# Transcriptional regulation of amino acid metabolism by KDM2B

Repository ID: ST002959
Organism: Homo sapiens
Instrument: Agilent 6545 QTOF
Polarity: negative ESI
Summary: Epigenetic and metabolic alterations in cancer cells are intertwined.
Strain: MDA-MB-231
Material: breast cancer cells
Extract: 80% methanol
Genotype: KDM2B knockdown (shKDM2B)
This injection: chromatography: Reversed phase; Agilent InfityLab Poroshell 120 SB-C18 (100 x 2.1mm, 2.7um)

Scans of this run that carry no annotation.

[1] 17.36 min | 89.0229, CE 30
52.7746	118
69.0285	111
86.0842	132
89.0232	999

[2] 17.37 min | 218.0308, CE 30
86.0086	24
87.0052	60
88.0075	9
129.0184	6
130.0153	7
135.0057	10
143.0348	9
144.0314	62
145.0285	57
171.0303	17
172.0275	182
173.0226	192
198.9984	6
200.0189	26
201.0159	8
218.0311	999

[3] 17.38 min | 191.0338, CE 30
58.9931	163
87.9238	41
102.9471	999
103.9189	54
111.0075	39
130.0168	57
142.9910	22
145.0285	23
146.9371	282
170.9858	76

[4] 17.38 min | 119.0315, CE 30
58.4210	287
63.4134	286
70.8587	999
91.5562	300
99.3057	301

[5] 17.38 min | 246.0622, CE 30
86.0085	32
87.0052	63
101.0209	51
102.0036	51
102.9998	40
115.0202	59
130.9910	41
132.9887	31
173.0268	155
176.9971	49
180.9876	98
187.0019	31
200.0221	50
201.0213	219
204.9881	96
206.9875	45
217.0359	77
218.0311	119
219.0330	59
224.9972	49
226.9918	93
246.0631	999

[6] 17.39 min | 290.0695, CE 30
71.9402	65
129.0199	48
130.0152	450
131.0124	634
143.0348	78
144.0313	760
145.0285	999
158.0485	61
159.0445	109
185.0024	34
186.9974	177
204.9881	44
207.0044	78
228.9901	72
243.0308	50
244.0293	70
245.0267	71
246.0636	202
247.0583	105
248.9960	37
258.0415	84
290.0709	50

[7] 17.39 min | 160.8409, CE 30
57.0329	30
86.0093	25
99.0444	37
104.0196	24
105.0158	73
115.9881	24
116.9850	32
120.9890	32
130.0153	41
131.9835	78
132.9800	106
160.8403	999

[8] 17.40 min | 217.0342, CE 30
67.0001	6
69.9738	25
86.0085	77
87.0052	78
129.0198	6
130.0167	15
131.0123	14
133.0091	6
143.0349	35
144.0315	95
152.9959	7
171.0304	94
172.0275	280
176.9949	8
197.0032	7
199.0250	26
200.0191	38
217.0329	999

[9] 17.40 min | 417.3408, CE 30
54.0775	102
62.9921	106
139.0895	115
149.0273	999
175.9432	125
290.9868	172
311.1696	154
345.2495	129
356.9794	164
376.9879	145

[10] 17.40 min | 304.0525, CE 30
129.0199	120
130.0167	243
131.0123	136
144.0314	278
145.0287	328
158.0467	87
159.0445	151
172.0318	121
173.0265	942
174.0241	999
175.0193	222
198.9984	92
216.9874	132
220.9830	103
234.1879	156
243.0308	215
244.9830	163
258.0415	93
261.0437	188
264.9883	176
286.0410	451
287.0395	742

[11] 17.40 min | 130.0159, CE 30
87.0437	999

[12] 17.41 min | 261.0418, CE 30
129.0198	263
130.0166	999
131.0122	611
216.0355	25
217.0327	156
218.0309	255
219.0266	34
243.0304	94
244.0290	85
261.0432	95

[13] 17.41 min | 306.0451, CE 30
70.9958	78
130.0166	192
131.0122	261
145.0285	54
173.0270	110
174.0241	866
175.0192	999
181.0084	30
217.0359	63
234.1879	119
243.0308	45
244.0257	114
245.0231	67
261.0397	57
262.0378	200
263.0352	70
264.9883	61
266.9880	96
287.0392	222
288.0337	705
289.0322	257
306.0431	40

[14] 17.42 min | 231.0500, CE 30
58.0622	12
86.0084	65
87.0053	72
99.9243	38
101.0209	32
102.0036	14
115.9194	28
130.0167	13
130.9910	10
144.9209	12
161.0049	12
182.9855	18
187.8708	21
190.9915	31
200.0194	17
210.9993	43
214.0347	24
231.0515	999

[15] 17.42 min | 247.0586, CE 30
87.0052	75
101.0209	97
102.0038	182
102.9997	148
112.9848	47
115.0190	53
130.0153	92
130.9910	87
172.0296	45
173.0270	400
174.0241	546
176.9971	148
178.9927	53
201.0215	406
202.0171	786
206.9875	140
217.0359	112
218.0306	212
219.0300	164
220.0296	138
226.9951	153
247.0580	999

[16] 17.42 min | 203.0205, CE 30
129.0198	83
130.0152	202
157.0152	335
158.0108	999

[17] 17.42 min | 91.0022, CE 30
53.5187	328
70.4509	999

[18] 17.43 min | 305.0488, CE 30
129.0199	46
130.0166	180
131.0123	133
144.0330	68
145.0283	214
173.0271	386
174.0222	999
175.0192	524
181.0061	85
216.9874	50
220.9830	74
234.1844	92
243.0308	96
244.0257	83
244.9830	132
261.0397	126
262.0389	152
264.9883	82
284.9933	71
286.0413	104
287.0394	521
288.0338	417

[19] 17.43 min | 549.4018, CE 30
71.9773	408
108.9952	249
247.7596	235
497.7206	244
503.3928	999

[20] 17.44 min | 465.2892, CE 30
94.1061	12
96.9585	230
103.8558	12
158.0768	13
189.0610	12
200.0865	12
245.7230	13
300.9927	26
320.9967	14
465.2929	999

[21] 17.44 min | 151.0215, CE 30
92.9275	161
104.0196	115
105.0158	999
130.0153	121
131.0122	825
141.1122	99

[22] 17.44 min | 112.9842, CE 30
63.6464	32
68.9943	999
72.1188	39
72.5758	34
73.6958	31
80.7399	33
96.6395	31
112.9848	29

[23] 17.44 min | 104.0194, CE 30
64.9585	618
65.4976	716
65.6558	659
72.9621	999

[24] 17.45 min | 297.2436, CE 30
59.0125	7
68.9943	21
83.0488	117
96.9584	11
99.0799	22
111.0175	7
112.9837	11
213.1848	28
216.9904	9
228.9901	10
236.9969	10
253.2533	122
254.2581	10
256.9832	17
276.9927	22
279.2319	111
280.2392	11
297.2440	999

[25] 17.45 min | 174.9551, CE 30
66.0781	24
90.1257	26
111.0053	43
118.9648	94
130.0167	69
146.9592	999
154.9914	153
160.9760	135
174.9557	86

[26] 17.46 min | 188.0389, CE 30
53.9784	167
57.9968	403
58.9931	272
71.0083	163
72.9603	174
92.9947	166
100.9518	999
125.0959	245
144.9407	302
163.9235	205
166.9917	191
182.0454	159

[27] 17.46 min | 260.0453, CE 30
128.0234	51
129.0198	579
130.0153	999
131.0123	275
154.9915	23
216.0386	89
217.0328	299
218.0308	102
242.0353	72
243.0307	143
260.0464	75

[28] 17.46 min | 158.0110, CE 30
86.9921	26
92.9938	23
102.9879	65
113.0019	24
114.9874	86
129.0196	114
130.0153	931
131.0123	999
138.9993	20
158.0108	207

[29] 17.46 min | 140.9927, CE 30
56.7500	851
65.0659	921
80.0323	999

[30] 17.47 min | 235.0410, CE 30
88.0067	44
89.0036	322
102.0037	235
102.9998	999
130.0153	61
131.0123	94
144.0314	44
145.0285	113
150.9999	79
159.0065	79
166.9917	47
171.0048	50
174.0221	56
188.0399	171
189.0360	348
191.0141	67
194.9863	133
214.9950	197
216.0386	41
217.0335	262
218.0319	333
235.0434	141
